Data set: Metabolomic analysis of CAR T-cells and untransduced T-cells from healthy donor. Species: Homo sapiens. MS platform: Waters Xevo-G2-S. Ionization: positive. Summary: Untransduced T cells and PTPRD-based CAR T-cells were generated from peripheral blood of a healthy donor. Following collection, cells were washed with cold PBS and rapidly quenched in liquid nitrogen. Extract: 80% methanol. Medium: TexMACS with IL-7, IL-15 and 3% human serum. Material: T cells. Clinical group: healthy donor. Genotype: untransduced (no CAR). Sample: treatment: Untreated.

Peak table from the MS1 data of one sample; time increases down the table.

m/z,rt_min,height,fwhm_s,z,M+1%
384.309,16.97,8.8e4,3,-,-
641.976,16.97,8.4e4,4,-,-
481.296,16.97,8.2e4,34,-,-
929.668,16.97,7.8e4,8,-,-
399.279,16.97,6.4e4,15,-,-
530.398,16.97,5.8e4,8,-,-
392.347,16.99,2.0e5,4,-,-
687.485,16.99,1.9e5,5,1,67
374.332,16.99,1.4e5,8,-,-
337.261,16.99,1.2e5,4,-,-
352.348,16.99,1.1e5,8,-,-
415.314,17.01,1.5e5,9,1,30
394.383,17.01,1.3e5,11,1,27
665.504,17.01,1.2e5,5,-,-
195.138,17.01,8.4e4,9,-,-
439.303,17.01,5.9e4,3,-,-
577.415,17.01,4.3e4,6,-,-
798.612,17.03,1.1e5,5,-,-
791.520,17.03,1.1e5,4,-,-
429.292,17.03,8.9e4,4,-,-
340.242,17.03,7.7e4,3,-,-
879.579,17.04,1.6e5,5,-,-
573.408,17.04,1.6e5,4,-,-
858.649,17.04,1.6e5,4,-,-
459.340,17.04,1.5e5,16,-,-
835.548,17.04,1.4e5,4,-,-
814.617,17.04,1.3e5,4,-,-
842.641,17.04,1.1e5,4,-,-
841.624,17.04,9.1e4,4,-,-
239.167,17.04,8.8e4,13,-,-
425.319,17.04,7.9e4,4,-,-
443.579,17.04,5.0e4,5,-,-
461.316,17.04,2.7e4,16,-,-
503.374,17.06,2.2e5,13,-,-
923.610,17.06,1.6e5,4,-,-
967.639,17.06,1.6e5,4,-,-
902.676,17.06,1.5e5,4,-,-
475.342,17.06,1.4e5,24,2,46
453.328,17.06,1.3e5,31,-,-
946.707,17.06,1.3e5,4,-,-
